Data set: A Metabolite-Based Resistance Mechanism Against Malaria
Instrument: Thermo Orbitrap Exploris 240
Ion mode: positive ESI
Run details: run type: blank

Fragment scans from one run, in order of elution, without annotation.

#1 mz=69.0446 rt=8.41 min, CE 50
peak_mz | rel_int
---: | ---:
69.0446 | 100
67.3277 | 7
66.6050 | 8
63.6820 | 6
60.0438 | 6
59.8985 | 7
58.0597 | 7
57.2480 | 7
53.6574 | 7
52.6389 | 7
52.5954 | 8
52.0004 | 7
50.6659 | 8
50.5245 | 7
49.2478 | 7
48.0621 | 7
46.9807 | 8
46.0543 | 7
44.8535 | 6
43.0941 | 7
41.5362 | 7
40.0397 | 7

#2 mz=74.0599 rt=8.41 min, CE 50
peak_mz | rel_int
---: | ---:
74.0601 | 9
46.0650 | 100

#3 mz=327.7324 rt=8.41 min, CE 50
peak_mz | rel_int
---: | ---:
243.9995 | 24
138.0740 | 24
80.9479 | 100
62.0516 | 23

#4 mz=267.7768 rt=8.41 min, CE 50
peak_mz | rel_int
---: | ---:
252.4133 | 100
131.0831 | 87
117.3704 | 96
71.6222 | 91
57.4735 | 96
56.9762 | 98
51.7022 | 92
50.8686 | 79

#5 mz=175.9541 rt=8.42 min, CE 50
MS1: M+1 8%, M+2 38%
peak_mz | rel_int
---: | ---:
134.8333 | 100
94.0489 | 86
55.6445 | 78
53.5534 | 93

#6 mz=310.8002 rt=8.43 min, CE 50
peak_mz | rel_int
---: | ---:
287.0302 | 77
192.7933 | 73
152.8286 | 69
112.6030 | 81
94.6541 | 100
86.5196 | 81
78.5632 | 69
61.8702 | 64

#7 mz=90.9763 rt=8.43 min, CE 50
peak_mz | rel_int
---: | ---:
62.9231 | 90
43.8978 | 100

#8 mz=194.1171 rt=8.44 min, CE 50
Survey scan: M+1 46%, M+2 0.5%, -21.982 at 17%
peak_mz | rel_int
---: | ---:
194.1173 | 55
137.0200 | 6
135.0438 | 100
107.0493 | 35
58.0650 | 35

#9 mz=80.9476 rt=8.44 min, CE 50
peak_mz | rel_int
---: | ---:
80.9475 | 100
51.0878 | 14

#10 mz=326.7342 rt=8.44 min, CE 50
peak_mz | rel_int
---: | ---:
320.8427 | 44
162.6658 | 40
117.9447 | 39
94.4952 | 41
80.9479 | 100
80.5617 | 38

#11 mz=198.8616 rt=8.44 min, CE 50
peak_mz | rel_int
---: | ---:
147.2773 | 23
101.2698 | 26
94.9269 | 34
88.1260 | 21
74.0965 | 100
67.5314 | 30

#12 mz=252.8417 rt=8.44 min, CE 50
peak_mz | rel_int
---: | ---:
235.2917 | 78
136.8076 | 100
55.9151 | 76

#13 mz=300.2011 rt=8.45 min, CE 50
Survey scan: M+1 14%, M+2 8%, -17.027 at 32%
peak_mz | rel_int
---: | ---:
218.5486 | 98
97.2050 | 100
55.0863 | 90

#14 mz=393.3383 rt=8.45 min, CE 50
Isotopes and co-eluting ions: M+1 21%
peak_mz | rel_int
---: | ---:
322.2539 | 100
286.9143 | 14
251.1675 | 14
250.1595 | 15
102.0999 | 13

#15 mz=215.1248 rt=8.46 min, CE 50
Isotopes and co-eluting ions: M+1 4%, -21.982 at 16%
peak_mz | rel_int
---: | ---:
215.1238 | 90
142.9839 | 88
125.5624 | 87
123.7675 | 92
91.3097 | 85
56.6931 | 100

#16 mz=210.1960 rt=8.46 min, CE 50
peak_mz | rel_int
---: | ---:
177.8336 | 100
139.1236 | 94
96.6318 | 98

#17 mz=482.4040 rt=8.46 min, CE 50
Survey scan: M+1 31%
peak_mz | rel_int
---: | ---:
370.9813 | 65
164.2270 | 100
156.4896 | 71
154.3754 | 67
72.5084 | 68
68.4502 | 62
56.6670 | 69
51.7245 | 60

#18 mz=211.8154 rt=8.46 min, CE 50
peak_mz | rel_int
---: | ---:
75.7575 | 95
70.1855 | 97
63.7142 | 88
61.6025 | 100

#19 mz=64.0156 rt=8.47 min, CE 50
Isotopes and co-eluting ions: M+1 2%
peak_mz | rel_int
---: | ---:
64.0157 | 100
50.2823 | 71

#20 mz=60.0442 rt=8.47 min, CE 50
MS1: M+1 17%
peak_mz | rel_int
---: | ---:
60.0443 | 100
43.0177 | 34
42.0338 | 2

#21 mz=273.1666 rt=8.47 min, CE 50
peak_mz | rel_int
---: | ---:
273.1682 | 100
265.9254 | 35
180.0813 | 54
140.9958 | 35
123.1393 | 34
99.0042 | 34
59.9767 | 40
57.9822 | 33
51.0450 | 33
50.9309 | 31

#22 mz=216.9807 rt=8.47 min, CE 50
peak_mz | rel_int
---: | ---:
90.9770 | 11
80.9477 | 100
71.9010 | 11

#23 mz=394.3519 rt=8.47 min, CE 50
peak_mz | rel_int
---: | ---:
162.0874 | 81
102.9823 | 91
96.0633 | 81
51.0185 | 100
50.9187 | 84

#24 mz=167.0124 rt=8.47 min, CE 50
peak_mz | rel_int
---: | ---:
125.8599 | 56
121.3243 | 59
93.6461 | 56
84.9594 | 100
57.6391 | 71

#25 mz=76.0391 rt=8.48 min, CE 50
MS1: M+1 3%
peak_mz | rel_int
---: | ---:
65.3022 | 100

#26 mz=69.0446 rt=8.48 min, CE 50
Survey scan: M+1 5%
peak_mz | rel_int
---: | ---:
69.0446 | 100
63.2057 | 8
61.2170 | 8
54.0928 | 10

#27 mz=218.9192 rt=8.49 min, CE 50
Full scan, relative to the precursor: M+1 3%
peak_mz | rel_int
---: | ---:
90.9766 | 18
84.4258 | 22
82.9445 | 100
62.1945 | 21
56.4266 | 17
52.1965 | 18

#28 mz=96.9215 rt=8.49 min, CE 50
peak_mz | rel_int
---: | ---:
70.0648 | 92
50.7663 | 100

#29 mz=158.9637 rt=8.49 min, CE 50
peak_mz | rel_int
---: | ---:
90.9766 | 94
72.0807 | 100
57.9530 | 44
44.0493 | 53

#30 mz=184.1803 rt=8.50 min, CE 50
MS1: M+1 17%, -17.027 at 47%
peak_mz | rel_int
---: | ---:
72.0807 | 100

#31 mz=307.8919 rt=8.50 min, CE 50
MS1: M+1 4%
peak_mz | rel_int
---: | ---:
255.6451 | 29
207.6502 | 26
120.7885 | 26
98.6852 | 29
90.9768 | 100
57.0461 | 24

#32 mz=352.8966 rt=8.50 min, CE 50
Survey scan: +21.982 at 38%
peak_mz | rel_int
---: | ---:
256.1034 | 34
183.4769 | 36
108.1510 | 40
90.9766 | 73
82.7387 | 37
80.9479 | 100
76.7258 | 35
57.8577 | 36

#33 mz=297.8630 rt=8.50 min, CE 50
peak_mz | rel_int
---: | ---:
183.3070 | 53
158.0129 | 62
92.3302 | 65
85.2133 | 53
80.9479 | 100
77.6346 | 52
71.4603 | 60

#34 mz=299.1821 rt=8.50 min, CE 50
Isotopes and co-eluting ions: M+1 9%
peak_mz | rel_int
---: | ---:
299.1840 | 100
210.8559 | 68
100.4956 | 58
73.1513 | 53
65.4235 | 53

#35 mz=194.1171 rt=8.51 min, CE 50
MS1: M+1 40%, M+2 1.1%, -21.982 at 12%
peak_mz | rel_int
---: | ---:
194.1171 | 40
135.0439 | 100
107.0491 | 24
58.0650 | 23

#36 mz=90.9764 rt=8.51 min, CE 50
peak_mz | rel_int
---: | ---:
83.5957 | 96
70.1572 | 91
58.7652 | 96
58.5742 | 100
57.2295 | 95
43.1288 | 88
41.6119 | 76

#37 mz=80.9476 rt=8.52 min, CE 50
peak_mz | rel_int
---: | ---:
80.9480 | 100
57.2035 | 40
42.3603 | 32

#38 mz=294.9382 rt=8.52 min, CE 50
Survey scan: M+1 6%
peak_mz | rel_int
---: | ---:
221.3029 | 60
121.1941 | 60
119.7078 | 57
118.0431 | 55
110.3031 | 71
107.6390 | 59
94.5291 | 56
90.9763 | 100
68.8731 | 62

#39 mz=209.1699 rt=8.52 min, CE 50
peak_mz | rel_int
---: | ---:
103.9914 | 29
87.1160 | 27
74.0785 | 100
73.0689 | 25
61.0589 | 34
57.0368 | 31

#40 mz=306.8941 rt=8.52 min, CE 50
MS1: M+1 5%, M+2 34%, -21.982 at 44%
peak_mz | rel_int
---: | ---:
99.3341 | 29
90.9767 | 100
58.2929 | 27

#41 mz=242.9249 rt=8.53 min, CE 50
peak_mz | rel_int
---: | ---:
228.4240 | 100
221.1959 | 59
123.3397 | 69
92.6407 | 62
80.5645 | 61
72.0972 | 69

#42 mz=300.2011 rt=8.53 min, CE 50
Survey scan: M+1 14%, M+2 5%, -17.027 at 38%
peak_mz | rel_int
---: | ---:
81.3863 | 93
78.9315 | 99
59.3723 | 89
55.5963 | 100

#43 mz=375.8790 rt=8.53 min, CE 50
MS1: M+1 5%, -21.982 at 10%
peak_mz | rel_int
---: | ---:
112.4407 | 39
90.9765 | 100
90.0639 | 41
58.7502 | 39
57.6383 | 38
57.5653 | 35
54.1669 | 36

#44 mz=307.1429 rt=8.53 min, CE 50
peak_mz | rel_int
---: | ---:
187.0522 | 49
90.9767 | 100

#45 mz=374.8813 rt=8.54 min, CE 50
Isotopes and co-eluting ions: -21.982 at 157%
peak_mz | rel_int
---: | ---:
369.2114 | 57
245.8860 | 67
212.5423 | 55
188.4411 | 57
176.4231 | 58
172.3026 | 62
91.3579 | 57
90.9770 | 100

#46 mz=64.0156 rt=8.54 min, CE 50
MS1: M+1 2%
peak_mz | rel_int
---: | ---:
64.0158 | 100
50.0272 | 63
49.6694 | 61
48.2073 | 61
42.6862 | 75

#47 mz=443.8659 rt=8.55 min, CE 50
peak_mz | rel_int
---: | ---:
364.4711 | 61
90.9768 | 100
90.4863 | 60
61.7325 | 52
61.4089 | 56

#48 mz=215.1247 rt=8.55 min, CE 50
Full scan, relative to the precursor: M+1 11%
peak_mz | rel_int
---: | ---:
215.1270 | 100
147.8170 | 98
104.9878 | 100
81.0007 | 97

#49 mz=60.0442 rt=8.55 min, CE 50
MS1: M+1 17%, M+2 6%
peak_mz | rel_int
---: | ---:
60.0443 | 100
54.5359 | 1
43.0178 | 36
42.0338 | 2

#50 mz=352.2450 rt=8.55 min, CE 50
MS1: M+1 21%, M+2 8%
peak_mz | rel_int
---: | ---:
326.6392 | 86
170.3826 | 96
146.1011 | 100
104.9413 | 87
100.7799 | 84
69.8339 | 96
59.3790 | 94

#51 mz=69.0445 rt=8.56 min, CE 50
peak_mz | rel_int
---: | ---:
69.0447 | 100
53.8574 | 7
46.0344 | 9
45.9858 | 7

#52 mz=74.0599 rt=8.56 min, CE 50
peak_mz | rel_int
---: | ---:
74.0599 | 10
46.0650 | 100

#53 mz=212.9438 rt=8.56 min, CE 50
peak_mz | rel_int
---: | ---:
183.0651 | 84
157.7222 | 100
107.0419 | 84
63.4378 | 95

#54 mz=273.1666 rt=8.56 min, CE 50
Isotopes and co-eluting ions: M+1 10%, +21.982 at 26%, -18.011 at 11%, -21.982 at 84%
peak_mz | rel_int
---: | ---:
226.5171 | 84
167.0713 | 93
139.4656 | 100
93.5734 | 82
83.5675 | 80
70.2120 | 83
63.9929 | 77
54.5630 | 91

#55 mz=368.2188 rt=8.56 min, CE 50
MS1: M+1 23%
peak_mz | rel_int
---: | ---:
151.2361 | 84
143.0005 | 100
125.2690 | 85
93.3423 | 79
80.7894 | 88
64.1243 | 92

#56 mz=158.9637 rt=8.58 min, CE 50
peak_mz | rel_int
---: | ---:
128.9679 | 74
125.1359 | 67
72.0808 | 100
52.9874 | 63

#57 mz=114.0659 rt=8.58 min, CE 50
peak_mz | rel_int
---: | ---:
114.0655 | 70
72.0807 | 31
44.0494 | 100
43.0177 | 18

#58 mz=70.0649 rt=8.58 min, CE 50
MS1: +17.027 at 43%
peak_mz | rel_int
---: | ---:
70.0652 | 100
43.8458 | 23

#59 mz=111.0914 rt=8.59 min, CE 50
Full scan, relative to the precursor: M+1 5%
peak_mz | rel_int
---: | ---:
111.0915 | 100
70.0650 | 20

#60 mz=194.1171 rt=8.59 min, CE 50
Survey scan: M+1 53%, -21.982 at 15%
peak_mz | rel_int
---: | ---:
194.1175 | 64
135.0441 | 100
107.0492 | 22
58.0651 | 31

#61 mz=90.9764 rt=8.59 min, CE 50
peak_mz | rel_int
---: | ---:
48.2184 | 98
47.6576 | 98
46.5776 | 100

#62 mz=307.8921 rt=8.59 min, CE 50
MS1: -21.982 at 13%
peak_mz | rel_int
---: | ---:
225.2887 | 57
212.0402 | 49
151.9624 | 52
90.9769 | 100
79.6095 | 50

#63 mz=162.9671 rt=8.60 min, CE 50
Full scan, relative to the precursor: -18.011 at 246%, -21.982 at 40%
peak_mz | rel_int
---: | ---:
90.2828 | 88
67.1568 | 100
51.0904 | 99
45.4301 | 99
